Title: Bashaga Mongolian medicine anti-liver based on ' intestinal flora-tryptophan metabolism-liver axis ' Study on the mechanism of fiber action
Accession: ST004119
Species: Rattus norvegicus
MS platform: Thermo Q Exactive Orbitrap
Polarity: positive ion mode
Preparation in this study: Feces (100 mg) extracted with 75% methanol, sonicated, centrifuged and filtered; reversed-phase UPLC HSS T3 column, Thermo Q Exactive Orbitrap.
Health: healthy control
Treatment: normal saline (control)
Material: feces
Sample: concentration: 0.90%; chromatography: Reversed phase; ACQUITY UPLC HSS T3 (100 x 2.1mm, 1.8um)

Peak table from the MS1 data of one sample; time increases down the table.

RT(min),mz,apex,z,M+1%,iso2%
6.81,291.1957,7.3e5,-,-,-
6.81,517.3738,6.3e5,-,-,-
6.81,539.3557,6.0e5,-,-,-
6.81,529.2498,5.8e5,-,-,-
6.81,174.0552,5.3e5,-,-,-
6.81,492.2412,5.2e5,-,-,-
6.81,546.3224,5.2e5,-,-,-
6.81,528.2646,4.2e5,-,-,-
6.81,529.2720,3.8e5,-,-,-
6.81,163.1120,3.3e5,-,-,-
6.81,167.1069,3.3e5,-,-,-
6.81,273.1849,3.3e5,-,-,-
6.81,573.3181,2.9e5,-,-,-
6.81,429.3366,2.9e5,-,-,-
6.81,758.4533,2.7e5,-,-,-
6.81,477.3207,2.6e5,-,-,-
6.81,603.3648,2.5e5,-,-,-
6.81,165.0913,2.4e5,-,-,-
6.81,128.0498,2.2e5,-,-,-
6.81,447.3466,2.2e5,-,-,-
6.81,487.2876,2.1e5,-,-,-
6.81,233.1538,2.1e5,-,-,-
6.81,497.3246,2.0e5,-,-,-
6.81,203.1433,1.8e5,-,-,-
6.81,481.3530,1.8e5,-,-,-
6.81,693.4032,1.8e5,-,-,-
6.81,175.1120,1.7e5,-,-,-
6.81,483.3096,1.7e5,-,-,-
6.81,545.3239,1.7e5,-,-,-
6.81,481.3291,1.4e5,-,-,-
6.85,371.2407,1.1e6,-,-,-
6.85,670.3644,1.1e6,1,29,-
6.85,413.2667,9.0e5,-,-,-
6.85,331.2480,8.9e5,-,-,-
6.85,568.3401,5.0e5,-,-,-
6.85,369.2635,3.3e5,-,-,-
6.85,358.3315,3.1e5,-,-,-
6.85,259.2058,2.7e5,-,-,-
6.85,437.3266,2.1e5,-,-,-
6.85,409.2201,1.5e5,-,-,-
6.85,475.3421,1.5e5,-,-,-
6.85,385.3466,1.4e5,-,-,-
6.88,409.3468,1.5e6,1,29,-
6.88,277.2165,1.4e6,1,15,-
6.88,542.3210,1.2e6,1,29,-
6.88,426.3581,5.5e5,-,-,-
6.88,335.2194,5.0e5,-,-,-
6.88,281.2478,4.2e5,-,-,-
6.88,407.3282,3.7e5,-,-,-
6.88,112.5201,3.4e5,-,-,-
6.88,605.3124,3.4e5,-,-,-
6.88,302.1859,2.6e5,-,-,-
6.88,391.3353,2.6e5,-,-,-
6.88,174.1280,2.4e5,-,-,-
6.88,405.3152,1.8e5,-,-,-
6.88,675.3195,1.8e5,-,-,-
6.88,237.1487,1.3e5,-,-,-
6.88,507.3690,1.3e5,-,-,-
6.92,263.1645,1.5e6,-,-,-
6.92,415.1884,7.3e5,-,-,-
6.92,496.2675,3.7e5,-,-,-
6.92,233.1902,2.2e5,-,-,-
6.92,130.1540,1.6e5,-,-,-
6.92,457.2959,1.5e5,-,-,-
6.92,466.2931,1.4e5,-,-,-
6.96,293.2113,2.2e6,1,19,-
6.96,437.3417,2.1e6,1,25,-
6.96,455.3524,1.6e6,1,28,-
6.96,374.3267,7.7e5,-,-,-
6.96,441.3732,6.8e5,-,-,-
6.96,311.2218,5.4e5,-,-,-
6.96,419.3310,2.7e5,-,-,-
6.96,245.1539,1.7e5,-,-,-
6.99,391.2458,1.8e6,1,22,-
6.99,498.3278,1.1e6,1,27,-
6.99,342.3370,7.1e5,-,-,-
6.99,424.2823,4.0e5,1,32,-
6.99,526.3022,2.6e5,-,-,-
6.99,690.4034,2.1e5,-,-,-
6.99,416.3247,1.4e5,-,-,-
7.03,313.2738,9.5e5,-,-,-
7.03,417.2965,4.7e5,-,-,-
7.03,197.0964,3.6e5,-,-,-
7.03,273.2578,2.5e5,-,-,-
7.07,439.3210,1.4e6,1,30,-
7.07,239.1644,5.7e5,-,-,-
7.07,411.3262,5.7e5,-,-,-
7.07,463.2823,5.4e5,-,-,-
7.07,393.3151,4.4e5,-,-,-
7.07,195.0808,3.2e5,-,-,-
7.07,401.3419,3.2e5,-,-,-
7.07,209.0963,2.8e5,-,-,-
7.07,470.3656,2.0e5,-,-,-
7.07,355.2845,1.8e5,-,-,-
7.10,200.2014,2.0e6,-,-,-
7.10,417.3367,6.0e5,1,34,-
7.10,473.3627,5.0e5,-,-,-
7.10,200.2298,3.1e5,-,-,-
7.14,459.3477,2.1e6,1,32,-
7.14,496.3402,1.3e6,-,-,-
7.14,484.2667,1.2e6,1,16,-
7.14,358.3681,1.1e6,1,30,-
7.14,386.3267,4.6e5,-,-,-
7.14,449.3270,1.9e5,-,-,-
7.14,130.1639,1.9e5,-,-,-
7.14,401.2881,1.8e5,-,-,-
7.14,439.2848,1.7e5,-,-,-
7.14,553.3726,1.6e5,-,-,-
7.14,330.3370,1.4e5,-,-,-
7.17,466.3357,1.2e6,1,31,-
7.17,427.3211,5.4e5,1,36,-
7.17,480.3681,3.6e5,-,-,-
7.17,507.2316,2.9e5,-,-,-
7.17,110.5222,2.6e5,-,-,-
7.17,255.2108,1.6e5,-,-,-
7.17,130.9667,1.5e5,-,-,-
7.17,104.0309,1.4e5,-,-,-
7.17,271.2058,1.4e5,-,-,-
7.21,399.3260,1.2e6,1,33,-
7.21,485.2495,7.5e5,1,28,-
7.21,326.3783,5.6e5,-,-,-
7.21,200.2276,4.0e5,-,-,-
7.21,207.1746,3.8e5,-,-,-
7.21,293.1748,2.8e5,-,-,-
7.21,314.3419,2.5e5,-,-,-
7.21,195.1748,2.4e5,-,-,-
7.21,273.2215,2.1e5,-,-,-
7.21,233.1902,2.0e5,-,-,-
7.21,365.2301,1.3e5,-,-,-
7.21,301.2165,1.2e5,-,-,-
7.25,644.4218,2.3e6,1,34,-
7.25,165.0912,1.3e6,-,-,-
7.25,381.3152,8.2e5,1,35,-
7.25,267.1369,7.8e5,-,-,-
7.25,219.1745,6.3e5,-,-,-
7.25,275.1231,5.9e5,-,-,-
7.25,360.2277,4.6e5,-,-,-
7.25,276.1234,4.5e5,-,-,-
7.25,890.4949,4.2e5,1,52,-
7.25,249.1851,3.9e5,-,-,-
7.25,149.1327,3.3e5,-,-,-
7.25,551.2398,3.2e5,-,-,-
7.25,498.2575,3.2e5,-,-,-
7.25,263.2007,3.0e5,-,-,-
7.25,203.1797,2.9e5,-,-,-
7.25,649.3768,2.0e5,-,-,-
7.25,665.4589,2.0e5,-,-,-
7.25,714.3904,1.6e5,-,-,-
7.25,133.0332,1.5e5,-,-,-
7.25,895.4500,1.4e5,-,-,-
7.25,365.3207,1.2e5,-,-,-
7.28,293.2112,1.5e6,-,-,-
7.28,683.5064,1.3e6,-,-,-
7.28,504.3080,5.1e5,-,-,-
7.28,311.2217,5.1e5,-,-,-
7.28,197.1538,4.1e5,-,-,-
7.28,510.2125,4.0e5,-,-,-
7.28,323.2220,3.3e5,-,-,-
7.28,333.2426,2.9e5,-,-,-
7.28,497.3241,1.7e5,-,-,-
7.32,333.2038,1.7e6,-,-,-
7.32,371.2586,5.1e5,-,-,-
7.32,407.2948,3.4e5,-,-,-
7.32,357.3000,2.7e5,-,-,-
7.32,601.3121,2.1e5,-,-,-
7.32,465.2987,2.0e5,-,-,-
7.32,265.2528,1.7e5,-,-,-
7.32,309.3267,1.5e5,-,-,-
7.32,125.0964,1.2e5,-,-,-
7.36,325.2375,1.2e6,-,-,-
7.36,183.1747,7.6e5,-,-,-
7.36,728.4064,7.5e5,1,33,-
7.36,746.4894,3.6e5,-,-,-
7.36,291.1956,3.6e5,-,-,-
7.36,253.2164,3.1e5,-,-,-
7.36,110.5221,3.1e5,-,-,-
7.36,452.3221,2.9e5,-,-,-
7.36,661.4056,2.2e5,-,-,-
7.36,289.2164,2.1e5,-,-,-
7.36,130.1643,2.0e5,-,-,-
7.36,487.3417,1.7e5,-,-,-
7.36,138.0552,1.3e5,-,-,-
7.36,445.2776,1.3e5,-,-,-
7.36,437.3267,1.3e5,-,-,-
7.36,151.0756,1.2e5,-,-,-
7.39,641.4020,9.3e5,1,36,-
7.39,275.2008,5.9e5,-,-,-
7.39,417.3366,5.3e5,-,-,-
7.39,411.3626,4.2e5,1,29,-
7.39,385.3468,3.8e5,-,-,-
7.39,367.3365,3.8e5,-,-,-
7.39,339.2897,3.8e5,-,-,-
7.39,663.3562,3.3e5,-,-,-
7.39,132.0354,3.0e5,-,-,-
7.39,189.1276,2.6e5,-,-,-
7.39,315.1939,2.3e5,-,-,-
7.39,389.3052,1.9e5,-,-,-
7.39,733.3616,1.6e5,-,-,-
7.43,480.3089,2.3e6,1,21,-
7.43,518.3223,1.5e6,1,28,-
